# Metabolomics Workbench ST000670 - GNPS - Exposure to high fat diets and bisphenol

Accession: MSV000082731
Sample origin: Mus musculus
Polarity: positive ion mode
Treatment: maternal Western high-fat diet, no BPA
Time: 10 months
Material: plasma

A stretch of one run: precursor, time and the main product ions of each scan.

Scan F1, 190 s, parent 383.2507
323.2259:151
341.2363:1000
355.2551:26
359.2462:688
367.2816:453
373.2638:23
381.3000:101
383.2556:597

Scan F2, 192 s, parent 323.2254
55.0604:20
56.9680:339
71.9563:231
84.9698:100
127.0864:31
161.1454:104
169.0902:106
195.0539:38
239.1307:126
285.2715:138
285.2977:46
302.2966:47
302.3110:372
323.2235:1000

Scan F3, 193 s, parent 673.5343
219.1737:51
327.2200:69
329.2422:1000
341.2360:86
345.2304:67
359.2478:61
367.2811:157
383.2441:25
389.2625:49
597.3997:93
607.4983:74
631.5082:23
667.5143:589
673.5320:575

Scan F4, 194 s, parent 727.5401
327.2191:48
341.2345:52
345.2306:42
359.2460:29
383.2521:74
443.2668:194
607.4952:85
667.5168:882
678.4684:40
719.5594:1000
727.5321:70

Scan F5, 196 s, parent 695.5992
350.3065:50
351.3076:1000
580.5375:32
618.1810:24
618.3312:502
695.5991:230

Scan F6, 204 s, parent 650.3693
369.3360:49
515.3095:687
534.3199:38
574.3841:1000
590.3484:64
650.3702:665

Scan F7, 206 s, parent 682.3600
353.1860:53
393.0857:23
525.2102:33
581.2766:107
637.3251:877
654.3310:35
682.3645:1000

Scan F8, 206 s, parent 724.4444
88.1126:76
353.1857:9
581.2798:24
637.3391:110
682.3662:190
689.3762:6
707.3774:6
722.1259:7
724.4380:1000

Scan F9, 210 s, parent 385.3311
59.0519:22
59.0623:98
88.1114:67
118.0956:31
227.1756:64
231.1646:22
259.1920:92
317.2827:190
326.2893:77
363.2493:1000
363.3771:81
368.3560:191
371.3151:137
385.3344:659

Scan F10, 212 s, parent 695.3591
59.0635:73
184.0719:57
223.0541:25
279.1129:65
397.0583:21
413.2629:43
425.3247:54
453.1307:25
509.1834:193
510.3535:30
560.4088:143
565.2462:542
578.4150:1000
580.5420:116
582.2766:98
582.4837:44
693.0697:28
695.3570:595

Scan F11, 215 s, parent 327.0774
83.0850:54
88.1116:48
128.1107:72
135.1152:75
149.0228:284
153.0651:63
163.1502:43
177.0094:143
177.0416:90
183.0322:46
195.0177:250
195.0519:83
198.1857:48
219.0571:464
233.0382:65
237.0647:59
237.0770:39
256.3004:102
261.1096:41
261.1677:55
268.2655:56
275.2732:134
279.0928:725
279.2333:71
279.2663:106
293.2839:44
310.3096:1000
327.0771:493

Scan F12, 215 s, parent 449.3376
59.0623:1000
219.0536:59
233.0365:47
279.0914:78
293.2895:33
310.3085:254
327.0746:77
327.1039:46
327.2520:58
327.2827:23
449.3378:343

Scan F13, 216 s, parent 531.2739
117.0690:23
119.0850:676
133.0644:192
135.0778:21
231.0935:22
235.1539:25
243.1007:65
263.1269:37
279.1177:20
307.1150:79
397.2018:133
411.1787:24
413.2631:18
420.3498:15
453.3365:51
455.3360:15
462.2600:20
462.2923:15
471.3419:136
475.3030:31
480.2808:98
498.2829:77
515.3285:343
515.3934:20
515.4078:20
531.2720:1000

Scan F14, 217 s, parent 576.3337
119.0850:302
133.0635:114
135.0792:24
235.1469:23
243.0980:20
263.1255:41
279.2326:66
307.1158:51
397.2009:160
411.1807:53
515.3383:35
531.2720:1000
531.3461:32
531.4424:22
559.4700:63
576.3304:464

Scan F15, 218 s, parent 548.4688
119.0854:283
133.0643:114
135.1159:25
137.1303:23
171.1124:23
195.1357:28
223.1646:23
233.1848:26
235.1480:27
243.1004:26
251.1996:237
263.1283:53
279.2318:390
307.1219:54
397.2011:121
411.1750:94
429.0890:22
490.2658:22
490.3889:125
495.4169:53
513.4232:47
513.4495:25
531.2712:1000
531.3583:24
531.4383:352
548.4650:496

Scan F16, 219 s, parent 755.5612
126.0212:62
279.2304:21
337.2526:72
355.2615:69
365.1339:21
462.2657:280
480.2764:1000
498.2869:558
531.2703:104
531.4388:33
548.3683:20
548.4688:54
720.5247:22
738.5293:381
755.5599:430

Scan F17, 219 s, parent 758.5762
126.0228:9
184.0720:219
319.2401:11
337.2519:25
355.2575:23
397.2820:9
413.2623:20
415.2989:9
462.2642:105
480.2761:325
481.2844:7
482.2803:32
483.2722:19
498.2872:168
500.2830:8
501.2908:18
720.5230:11
738.5308:117
741.5351:23
755.4096:11
755.4433:17
755.4717:7
755.5085:7
755.5576:98
756.1326:8
758.5665:1000

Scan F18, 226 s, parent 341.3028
152.0626:29
221.1188:35
256.2641:226
284.2987:103
295.1874:30
297.3598:40
298.3100:1000
298.3345:55
311.3651:20
312.1750:51
312.2149:41
312.3250:871
312.3615:89
324.2022:31

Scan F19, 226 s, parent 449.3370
59.0626:260
121.0281:27
149.0233:1000
167.0343:33
279.1581:41
391.2840:103
449.3340:72

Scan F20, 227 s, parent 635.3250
133.0663:6
149.0360:19
163.1098:49
173.1606:14
215.1412:19
219.1709:154
223.0532:50
271.2044:64
279.1158:43
307.1044:14
391.2805:31
419.2256:21
449.3386:153
467.1411:78
475.2985:45
492.3726:23
492.4493:91
505.2078:23
505.3373:213
505.4061:35
523.1876:65
523.2244:35
572.2000:37
579.2709:172
635.3251:1000

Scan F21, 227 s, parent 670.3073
163.1115:56
184.0791:28
279.1146:83
329.0960:30
361.0919:79
449.3437:62
467.1353:79
475.2924:27
492.3343:74
492.3695:64
523.1935:95
541.1522:99
562.1349:39
579.2632:273
597.2172:295
635.1793:52
635.3290:1000
635.3835:114
635.4418:42
635.4833:84
651.1968:53
652.3559:48
653.2835:740
653.3491:32
653.3721:32
670.3031:94

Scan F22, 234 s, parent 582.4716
88.1126:206
165.0242:42
228.9983:54
279.1534:46
376.3018:32
391.2809:396
413.2699:171
436.1640:34
436.1790:34
436.3422:336
478.2161:84
478.3430:105
478.3882:1000

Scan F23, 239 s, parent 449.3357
59.0621:276
121.0275:24
149.0228:1000
167.0334:40
279.1570:27
391.2838:113
449.3358:120

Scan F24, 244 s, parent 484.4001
101.0591:31
117.1037:8
161.1357:9
174.1478:19
175.1419:25
224.1162:8
297.2768:66
409.3291:45
417.3206:14
417.3339:55
422.2899:11
430.2434:7
430.3867:347
439.3488:7
443.3372:30
449.4259:7
461.3262:205
461.4055:19
467.3200:56
484.3975:1000

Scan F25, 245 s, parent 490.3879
83.0868:35
100.1123:377
371.2347:57
430.3989:94
461.3380:27
467.3108:68
473.3206:32
484.2809:37
484.3462:125
484.3996:1000
490.3893:353

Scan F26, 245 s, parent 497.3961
59.0614:643
89.0614:28
90.0665:21
104.1058:23
184.0727:300
185.0723:66
185.0798:74
283.1754:37
284.1760:162
353.1497:56
371.2402:100
371.2566:43
415.2712:181
420.2606:30
453.2549:126
455.2553:63
479.3053:49
479.3292:49
480.4137:65
484.3116:16
484.3668:114
484.3912:125
484.4044:280
490.3233:66
490.3897:690
490.4203:82
490.4304:82
497.3893:1000

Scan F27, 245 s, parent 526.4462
88.1124:894
124.9941:27
133.0856:20
177.1126:19
184.0709:97
185.0765:45
186.0766:24
283.1790:24
327.2070:33
413.2703:47
415.2657:20
415.3016:55
484.3958:40
484.4763:19
490.3757:77
497.2666:71
497.3441:396
497.3916:266
508.3571:39
508.3833:20
526.4441:1000

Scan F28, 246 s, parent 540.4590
59.0637:22
88.1114:39
102.1279:363
117.0884:24
133.0874:39
184.0712:38
185.0787:38
327.2050:73
413.2591:46
454.2515:120
497.3535:42
497.4212:50
523.3807:107
523.4501:77
526.3462:60
526.3745:545
526.4465:1000
540.4642:192

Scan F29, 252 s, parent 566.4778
88.1126:268
147.1165:25
203.1778:20
243.2125:20
369.3514:1000
419.3554:38
479.3725:89
566.4763:720

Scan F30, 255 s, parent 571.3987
184.0717:129
413.2661:79
416.3770:27
419.3511:41
461.3661:22
479.3718:141
506.3638:84
524.3688:793
571.3939:1000

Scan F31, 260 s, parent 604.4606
253.2153:59
270.2403:29
334.2397:178
352.2519:60
397.3666:38
543.3414:533
545.3461:88
562.4239:22
580.4339:221
586.4485:336
587.3317:20
602.4149:1000
604.4547:935

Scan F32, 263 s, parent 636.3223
177.0904:20
374.2353:23
563.2339:36
569.3578:173
589.2825:122
610.4487:35
611.4283:27
617.3218:22
619.2929:1000
628.4445:694
636.3209:117

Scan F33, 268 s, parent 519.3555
59.0629:100
87.0564:65
129.1013:280
350.2112:23
350.3407:1000
361.3241:31
400.2765:39
413.2639:37
422.3628:30
439.3674:20
459.2761:31
460.2672:42
501.3544:226
519.3625:525

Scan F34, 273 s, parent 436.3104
71.0866:43
149.0227:616
153.0539:45
167.0329:135
167.0605:31
217.1576:32
261.1440:31
278.1801:52
279.1584:65
296.1964:35
321.3082:32
338.3408:91
351.3453:38
352.2554:56
360.3250:98
366.2779:27
376.2958:65
383.3324:168
383.4019:135
391.2824:436
392.2854:28
394.2992:561
396.2564:43
396.3304:43
396.3940:195
412.3132:46
418.3431:83
436.3094:1000

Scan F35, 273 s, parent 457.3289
149.0226:287
167.0333:74
173.0413:32
266.1908:21
279.1572:100
285.1666:30
323.2196:39
324.2253:24
338.3388:56
351.2494:49
360.3227:75
380.2839:34
383.3217:26
383.4023:105
391.2822:404
392.2853:177
394.2975:946
395.3141:78
397.2938:113
412.3079:105
415.3039:85
418.0187:36
436.3075:688
436.3451:587
452.3384:37
454.3376:37
457.3282:1000

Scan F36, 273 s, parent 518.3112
180.9764:78
181.0846:30
191.0518:31
198.9882:112
216.9975:44
303.1763:52
338.3372:55
353.1156:56
360.3232:879
383.3534:102
389.3456:29
390.2735:29
391.2801:250
392.2836:29
394.2681:29
394.2998:217
396.4036:59
415.3012:83
436.3113:476
436.3409:431
457.2816:32
457.3243:1000
496.3655:25
518.3112:801

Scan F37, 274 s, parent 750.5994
360.3230:1000
413.2654:762
697.6528:63
750.5968:117

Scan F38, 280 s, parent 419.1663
71.0859:31
147.0205:25
147.1165:89
148.1203:24
149.0219:90
165.0313:25
215.1419:43
223.0517:56
229.0013:92
243.1711:20
271.2051:37
279.1138:72
281.1195:35
305.0353:41
335.1764:42
337.1827:37
361.0950:107
363.0990:63
417.1585:1000
419.1641:675

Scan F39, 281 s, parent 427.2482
88.1125:45
149.0220:20
194.9938:32
197.0117:35
198.9916:31
213.0052:61
214.9856:57
217.0022:30
229.0009:107
232.9956:89
247.0130:67
248.9890:26
265.0744:48
273.2127:20
279.0892:29
281.0667:50
281.1188:42
297.0614:26
337.1852:32
347.1533:21
363.0988:23
410.2852:18
417.1547:84
419.1631:467
419.2420:27
419.2635:21
419.3168:76
427.2498:1000

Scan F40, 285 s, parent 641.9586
223.0507:29
224.0550:36
225.0566:31
272.2092:23
273.2096:22
280.1170:27
281.1211:31
336.1788:24
337.1826:36
338.1841:28
454.1240:24
455.1269:48
456.1306:55
457.1274:26
510.1855:25
511.1889:126
512.1918:259
513.1926:114
567.2532:51
568.2529:185
569.2593:136
623.3185:26
624.3160:896
625.3188:1000

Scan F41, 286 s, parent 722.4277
102.1290:223
509.1841:51
565.2466:33
621.3094:681
659.2635:75
722.4268:1000

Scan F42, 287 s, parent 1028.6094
509.1845:42
565.2457:72
621.3089:1000
638.3348:300
722.4260:155
1028.6117:83

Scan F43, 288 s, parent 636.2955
337.1531:22
397.3804:65
509.1787:41
565.2372:24
565.2552:82
576.4330:90
594.4432:1000
619.1798:30
619.2860:189
619.3148:20
619.3516:23
619.3832:23
619.4286:38
619.4595:100
619.4822:38
621.3059:326

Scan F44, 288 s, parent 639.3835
215.1422:26
223.0513:74
224.0545:42
271.2055:57
272.2087:70
279.1143:88
280.1176:72
335.1767:96
336.1803:119
397.0588:23
398.0627:24
453.1216:101
454.1253:144
509.1837:244
510.1865:418
565.2465:121
566.2487:504
620.3230:36
621.3091:104
622.3101:1000
623.3599:84
623.5758:22
623.7336:36
623.7718:38
623.9386:86
624.1341:70
624.3218:52
624.5275:27

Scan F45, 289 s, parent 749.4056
87.0558:34
129.1019:233
224.0535:27
280.1178:27
281.1207:22
337.1786:24
454.1279:26
455.1262:51
456.1285:49
510.1838:28
511.1879:163
512.1902:225
567.2513:74
568.2536:165
623.3137:38
624.3168:1000
641.3433:90
643.2915:35
749.4001:191

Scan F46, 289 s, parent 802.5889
182.0893:10
182.1285:8
182.1634:46
182.1885:7
184.0723:210
369.3405:6
510.1804:9
511.1891:14
512.1872:25
568.2554:27
621.3172:7
622.3101:8
624.3164:126
641.3457:16
643.2944:26
644.2887:68
742.2521:5
742.4636:9
742.4982:5
749.4017:133
749.4468:10
749.4676:5
749.5019:19
749.5547:15
784.5757:73
800.0243:11
800.0573:7
802.5944:1000

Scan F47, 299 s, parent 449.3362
59.0622:1000
147.1120:38
149.0210:46
179.0928:23
279.1570:35
301.1391:59
385.3404:50
391.2846:240
399.3582:67
403.3616:91
413.2693:165
417.3737:132
419.3156:48
427.3695:26
436.3404:221
445.3263:53
445.3670:373
449.3384:467

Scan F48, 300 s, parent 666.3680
352.2512:18
509.1851:53
565.2497:39
590.4803:39
621.3094:411
626.4134:50
643.2903:874
666.3663:1000

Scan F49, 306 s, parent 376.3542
201.1516:40
267.2648:23
274.9777:23
335.0331:77
341.3076:129
359.3086:106
376.3558:1000

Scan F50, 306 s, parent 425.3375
59.0701:26
107.0827:12
149.0229:362
150.0261:164
151.0281:130
167.0338:52
168.0378:15
169.0400:37
209.0831:41
209.1024:8
279.1610:86
337.0940:21
391.2798:226
391.2915:151
393.2933:140
393.3408:23
425.3379:1000

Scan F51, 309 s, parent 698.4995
119.0843:38
146.9805:23
184.0729:542
239.2365:38
385.2913:91
501.3556:31
514.4577:109
515.4611:589
519.3652:102
638.4479:97
639.4530:1000
653.4390:53
653.4652:27
656.1698:33
657.5380:31
675.5406:846
696.2927:30
